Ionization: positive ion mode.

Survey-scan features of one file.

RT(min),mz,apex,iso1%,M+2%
6.90,111.524,2.3e1,-,-
6.91,102.013,1.2e1,-,-
6.92,100.509,1.8e1,-,-
6.93,184.991,3.4e1,-,-
6.94,141.961,6.7e1,-,-
6.95,158.000,2.8e1,-,-
6.95,113.011,1.1e1,-,-
6.96,282.906,1.0e1,-,-
6.97,139.031,1.4e1,-,-
6.97,102.018,1.0e1,-,-
6.98,102.092,1.2e1,-,-
6.98,128.952,2.8e1,-,-
6.98,102.032,1.4e1,-,-
6.98,131.974,7.5e0,-,-
6.99,616.276,1.1e1,-,-
7.01,236.945,2.3e1,-,-
7.01,101.043,1.0e1,-,-
7.04,110.020,4.8e1,-,-
7.04,156.968,2.7e1,-,-
7.05,165.983,1.1e1,-,-
7.07,147.970,1.3e1,-,-
7.07,102.009,1.2e1,-,-
7.07,149.962,1.1e1,-,-
7.08,187.958,7.4e0,-,-
7.09,141.002,7.1e0,-,-
7.09,143.961,1.9e1,-,-
7.11,130.009,1.1e1,-,-
7.12,112.018,7.1e1,-,-
7.12,208.968,5.4e0,-,-
7.13,527.142,3.9e1,-,-
7.13,111.977,1.2e1,-,-
7.15,171.992,3.3e1,-,-
7.15,113.020,1.3e1,-,-
7.15,112.515,1.3e1,-,-
7.16,113.966,3.7e1,-,-
7.18,130.007,1.8e1,-,-
7.18,475.351,7.1e0,-,-
7.20,159.977,2.3e1,-,-
7.20,128.948,2.3e1,-,-
7.20,111.523,1.6e1,-,-
7.20,140.953,1.0e1,-,-
7.25,111.520,2.2e1,-,-
7.25,158.001,2.1e1,-,-
7.26,141.963,6.0e1,-,-
7.26,169.979,2.1e1,-,-
7.26,113.018,1.3e1,-,-
7.26,107.075,4.3e0,-,-
7.27,126.958,5.1e0,-,-
7.28,172.977,1.6e1,-,-
7.28,112.964,9.5e0,-,-
7.29,274.855,4.1e0,-,-
7.30,303.881,1.9e1,-,-
7.30,101.045,1.7e1,-,-
7.31,102.512,7.1e0,-,-
7.34,113.968,4.1e1,-,-
7.34,171.991,3.3e1,-,-
7.36,158.004,3.3e1,-,-
7.36,117.951,4.1e0,-,-
7.37,139.019,1.2e1,-,-
7.37,153.942,4.8e0,-,-
7.37,100.510,1.9e1,-,-
7.38,110.529,9.8e0,-,-
7.38,391.276,3.0e0,-,-
7.39,127.047,7.1e0,-,-
7.40,176.971,1.0e1,-,-
7.41,112.018,7.6e1,-,-
7.42,242.886,8.0e0,-,-
7.42,172.973,1.8e1,-,-
7.43,184.979,3.8e1,-,-
7.43,169.972,1.4e1,-,-
7.43,165.983,7.1e0,-,-
7.44,171.994,3.1e1,-,-
7.44,143.964,2.2e1,-,-
7.45,473.136,5.8e1,-,-
7.45,111.516,1.3e1,-,-
7.45,187.962,1.1e1,-,-
7.46,112.521,1.7e1,-,-
7.46,110.513,4.1e0,-,-
7.47,149.956,2.0e1,-,-
7.48,114.977,1.1e1,-,-
7.48,100.018,6.3e0,-,-
7.48,202.944,6.1e0,-,-
7.49,113.970,3.1e1,-,-
7.53,100.506,1.9e1,-,-
7.53,113.012,1.7e1,-,-
7.53,101.043,1.1e1,-,-
7.53,182.982,3.7e1,-,-
7.55,159.966,2.1e1,-,-
7.55,112.518,1.5e1,-,-
7.55,115.958,7.1e0,-,-
7.56,110.020,5.7e1,-,-
7.56,165.128,2.6e1,-,-
7.56,147.963,1.4e1,-,-
7.57,100.005,8.3e0,-,-
7.58,147.120,1.5e1,-,-
7.59,481.365,7.1e0,-,-
7.59,141.965,6.7e1,-,-
7.59,184.984,4.6e1,-,-
7.59,113.968,3.5e1,-,-
7.59,157.021,5.1e0,-,-
7.60,139.024,1.8e1,-,-
7.63,353.234,8.1e0,-,-
7.64,113.013,1.4e1,-,-
7.65,269.083,8.3e1,-,-
7.66,162.135,2.1e1,-,-
7.66,430.991,7.1e0,-,-
7.69,139.048,8.2e0,-,-
7.72,128.957,3.8e1,-,-
7.73,368.005,7.1e0,-,-
7.74,135.123,1.2e1,-,-
7.74,102.093,7.1e0,-,-
7.75,142.986,6.1e0,-,-
7.75,101.056,1.0e1,-,-
7.76,111.981,1.5e1,-,-
7.78,141.963,6.7e1,-,-
7.78,158.011,2.2e1,-,-
7.78,140.990,1.0e1,-,-
7.78,110.529,7.1e0,-,-
7.79,112.018,7.4e1,-,-
7.79,184.990,4.1e1,-,-
7.79,420.784,3.2e0,-,-
7.80,147.967,1.3e1,-,-
7.81,113.964,4.4e1,-,-
7.81,153.981,1.7e1,-,-
7.81,139.982,1.2e1,-,-
7.82,139.034,1.4e1,-,-
7.82,101.045,1.2e1,-,-
7.83,110.020,5.5e1,-,-
7.83,100.513,2.6e1,-,-
7.83,112.520,1.3e1,-,-
7.85,111.522,2.7e1,-,-
7.85,130.008,1.4e1,-,-
7.87,154.989,2.9e1,-,-
7.87,161.014,5.7e0,-,-
7.91,159.968,3.1e1,-,-
7.92,101.071,1.0e1,-,-
7.92,128.951,3.5e1,-,-
7.92,139.016,1.4e1,-,-
7.94,171.996,3.1e1,-,-
7.94,111.979,1.2e1,-,-
7.95,102.504,5.1e0,-,-
7.95,148.961,4.6e0,-,-
7.97,154.981,2.1e1,-,-
7.98,100.005,6.1e0,-,-
7.99,608.311,4.3e1,40,-
8.00,156.977,1.9e1,-,-
8.01,153.973,9.1e0,-,-
8.05,112.517,1.4e1,-,-
8.06,129.034,5.1e0,-,-
8.07,102.028,1.5e1,-,-
8.07,110.530,6.1e0,-,-
8.08,239.915,8.5e0,-,-
8.08,145.004,6.1e0,-,-
8.08,111.524,3.0e1,-,-
8.11,182.989,3.7e1,-,-
8.11,100.504,2.1e1,-,-
8.11,153.972,9.8e0,-,-
8.11,165.989,7.1e0,-,-
8.13,147.968,1.6e1,-,-
8.13,127.969,3.0e0,-,-
8.14,145.935,1.6e1,-,-
8.14,110.527,6.1e0,-,-
8.16,241.885,2.7e1,-,-
8.16,112.523,1.2e1,-,-
8.17,259.883,8.1e0,-,-
8.19,130.012,1.3e1,-,-
8.19,148.970,5.1e0,-,-
8.19,128.951,3.1e1,-,-
8.20,165.982,5.1e0,-,-
8.23,141.963,7.2e1,-,-
8.24,113.966,4.4e1,-,-
8.24,158.002,3.0e1,-,-
8.24,113.017,1.9e1,-,-
8.24,272.876,6.1e0,-,-
8.24,100.002,7.1e0,-,-
8.25,102.500,6.1e0,-,-
8.26,125.964,7.1e0,-,-
8.27,110.021,6.3e1,-,-
8.32,171.998,4.3e1,-,-
8.32,119.056,7.1e0,-,-
8.33,228.191,3.0e1,-,-
8.33,141.000,2.0e1,-,-
8.33,102.029,1.5e1,-,-
8.34,113.971,3.7e1,-,-
8.34,274.879,7.1e0,-,-
8.35,172.970,1.6e1,-,-
8.35,114.981,8.1e0,-,-
8.35,159.966,3.3e1,-,-
8.36,141.962,6.4e1,-,-
8.37,101.511,7.1e0,-,-
8.39,184.987,5.7e1,-,-
8.39,187.950,1.2e1,-,-
8.40,142.972,2.1e1,-,-
8.41,171.994,3.5e1,-,-
8.41,139.990,1.5e1,-,-
8.41,224.016,8.1e0,-,-
8.41,126.961,6.1e0,-,-
8.42,143.961,2.3e1,-,-
8.42,181.112,1.2e1,-,-
8.43,157.998,2.4e1,-,-
8.44,113.966,4.2e1,-,-
8.44,100.015,8.1e0,-,-
8.45,128.948,2.4e1,-,-
8.47,111.517,2.2e1,-,-
8.47,275.898,1.0e1,-,-
8.48,156.972,3.3e1,-,-
8.50,115.968,1.1e1,-,-
8.51,159.970,2.9e1,-,-
8.51,117.937,8.1e0,-,-
8.52,128.971,2.2e1,-,-
8.52,140.991,1.1e1,-,-
8.54,143.039,9.1e0,-,-
8.55,113.968,4.3e1,-,-
8.55,157.998,2.6e1,-,-
8.55,115.959,9.1e0,-,-
8.57,113.015,1.5e1,-,-
8.57,101.040,6.1e0,-,-
8.58,156.991,1.9e1,-,-
8.58,286.902,1.3e1,-,-
8.58,196.007,4.1e0,-,-
8.60,151.947,6.1e0,-,-
8.62,182.980,4.6e1,-,-
8.62,139.017,1.3e1,-,-
8.62,126.977,6.1e0,-,-
8.62,114.010,5.1e0,-,-
8.62,151.975,3.0e0,-,-
8.63,110.021,7.5e1,-,-
8.63,159.970,3.0e1,-,-
8.63,114.027,6.0e0,-,-
8.63,153.986,1.6e1,-,-
8.64,169.992,1.4e1,-,-
8.65,157.036,1.1e1,-,-
8.65,165.071,4.1e0,-,-
8.66,140.969,1.1e1,-,-
8.68,144.983,1.0e1,-,-
8.69,111.521,3.1e1,-,-
8.69,171.987,2.4e1,-,-
8.69,113.020,2.0e1,-,-
8.71,158.000,3.1e1,-,-
8.72,113.964,4.1e1,-,-
8.72,147.978,8.1e0,-,-
8.72,286.872,6.1e0,-,-
8.73,153.991,1.8e1,-,-
8.74,119.064,5.2e0,-,-
8.74,201.008,2.2e1,-,-
8.75,110.513,5.3e0,-,-
8.76,141.958,5.6e1,-,-
8.77,128.957,4.7e1,-,-
8.77,159.967,3.2e1,-,-
8.77,117.933,6.1e0,-,-
8.78,125.971,8.1e0,-,-
8.79,100.512,3.1e1,-,-
8.79,129.044,1.3e1,-,-
8.79,114.975,8.1e0,-,-
8.79,184.988,5.8e1,-,-
8.79,241.891,3.5e1,-,-
8.80,282.906,1.2e1,-,-
8.81,115.960,6.1e0,-,-
8.82,149.960,2.0e1,-,-
8.82,204.974,8.1e0,-,-
8.83,182.986,4.0e1,-,-
8.83,110.523,1.0e1,-,-
8.84,158.007,2.9e1,-,-
8.84,304.873,7.1e0,-,-
8.85,126.964,8.1e0,-,-
8.86,128.963,3.4e1,-,-
8.86,111.519,2.7e1,-,-
8.87,139.027,1.6e1,-,-
8.91,165.983,1.2e1,-,-
8.93,100.019,1.0e1,-,-
8.94,110.020,6.4e1,-,-
8.94,182.982,3.9e1,-,-
8.94,112.518,2.0e1,-,-
8.94,113.020,1.4e1,-,-
8.96,114.974,1.1e1,-,-
8.97,101.037,7.0e0,-,-
9.00,112.527,1.3e1,-,-
9.01,141.964,6.8e1,-,-
9.01,113.966,3.3e1,-,-
9.01,102.032,1.5e1,-,-
9.01,101.073,9.1e0,-,-
9.03,128.953,3.8e1,-,-
9.04,425.124,1.7e1,-,-
9.04,147.968,1.3e1,-,-
9.06,144.990,8.8e0,-,-
9.07,112.517,2.1e1,-,-
9.07,184.989,5.6e1,-,-
9.09,157.043,7.7e0,-,-
9.10,100.513,2.4e1,-,-
9.11,106.073,6.9e0,-,-
9.13,199.983,2.0e1,-,-
9.13,113.012,1.8e1,-,-
9.14,105.074,8.4e1,-,-
9.14,425.141,3.6e1,-,-
9.14,111.521,3.6e1,-,-
9.14,321.043,1.8e1,-,-
9.14,242.555,1.3e1,-,-
9.14,122.065,1.1e1,-,-
9.15,275.907,1.0e1,-,-
9.16,129.040,1.1e1,-,-
9.17,141.967,7.0e1,-,-
9.18,102.019,1.1e1,-,-
9.18,100.015,7.1e0,-,-
9.18,109.025,5.1e0,-,-
9.19,153.984,1.5e1,-,-
9.20,303.881,2.2e1,-,-
9.23,195.995,6.1e0,-,-
9.23,126.955,3.2e0,-,-
9.23,111.525,3.2e1,-,-
9.24,258.890,2.4e1,-,-
9.24,208.944,7.0e0,-,-
9.25,139.997,1.8e1,-,-
9.25,114.974,8.1e0,-,-
9.26,126.964,7.1e0,-,-
9.26,161.009,5.1e0,-,-
9.27,308.923,5.1e0,-,-
9.29,145.946,1.6e1,-,-
9.30,113.968,4.1e1,-,-
9.30,171.998,2.6e1,-,-
9.31,182.987,4.6e1,-,-
9.31,148.966,1.1e1,-,-
9.33,101.011,4.1e0,-,-
9.34,101.079,1.3e1,-,-
9.34,114.013,4.6e0,-,-
9.34,140.991,1.6e1,-,-
9.34,102.503,3.0e0,-,-
9.35,195.991,4.1e0,-,-
9.36,112.518,2.3e1,-,-
9.36,113.021,1.6e1,-,-
9.36,147.969,1.2e1,-,-
9.37,188.980,7.1e0,-,-
9.38,258.894,2.9e1,-,-
9.38,130.009,1.5e1,-,-
9.39,102.017,1.7e1,-,-
9.39,114.972,1.0e1,-,-
9.39,101.041,7.1e0,-,-
9.39,110.523,1.1e1,-,-
9.40,110.020,6.9e1,-,-
9.40,141.006,1.1e1,-,-
9.41,112.964,1.1e1,-,-
9.41,119.054,4.3e0,-,-
9.42,282.914,2.0e1,-,-
9.42,173.991,4.1e0,-,-
9.44,171.995,2.6e1,-,-
9.45,149.958,1.9e1,-,-
9.45,102.028,1.3e1,-,-
9.45,140.981,1.4e1,-,-
9.46,169.979,1.6e1,-,-
9.46,102.090,7.1e0,-,-
9.48,153.978,1.5e1,-,-
9.49,100.510,3.3e1,-,-
9.49,172.979,2.3e1,-,-
9.50,159.966,3.0e1,-,-
9.50,165.983,1.1e1,-,-
9.51,101.073,1.5e1,-,-
9.51,370.826,7.1e0,-,-
9.52,128.953,2.8e1,-,-
9.52,190.964,4.1e0,-,-
9.52,229.161,3.0e0,-,-
9.53,100.009,1.0e1,-,-
9.54,100.507,2.7e1,-,-
9.54,111.514,2.3e1,-,-
9.54,285.924,5.1e0,-,-
9.55,156.966,2.6e1,-,-
9.55,139.976,1.7e1,-,-
9.55,102.038,1.4e1,-,-
9.56,126.986,8.5e0,-,-
9.56,149.954,2.0e1,-,-
9.56,243.893,1.2e1,-,-
9.56,857.622,4.1e0,-,-
9.57,165.989,1.0e1,-,-
9.58,111.523,3.4e1,-,-
9.58,101.509,6.9e0,-,-
9.59,111.979,1.1e1,-,-
9.59,146.981,5.1e0,-,-
9.60,182.985,4.6e1,-,-
9.60,113.966,4.5e1,-,-
9.60,143.961,2.8e1,-,-
9.60,101.049,1.3e1,-,-
9.60,157.029,7.9e0,-,-
9.60,114.961,6.1e0,-,-
9.61,141.961,7.1e1,-,-
9.61,128.958,4.1e1,-,-
9.61,157.999,2.4e1,-,-
9.61,101.077,1.6e1,-,-
9.61,223.990,1.7e1,-,-
9.61,142.986,1.2e1,-,-
9.65,254.912,1.1e1,-,-
9.66,172.976,1.8e1,-,-
9.66,101.043,1.2e1,-,-
9.67,129.033,6.1e0,-,-
9.68,100.511,3.2e1,-,-
9.68,169.978,2.2e1,-,-
9.68,112.519,1.7e1,-,-
9.68,144.979,1.2e1,-,-
9.69,567.765,5.1e0,-,-
9.71,175.040,6.0e0,-,-
9.71,160.948,4.1e0,-,-
9.72,139.021,1.3e1,-,-
9.72,126.973,6.5e0,-,-
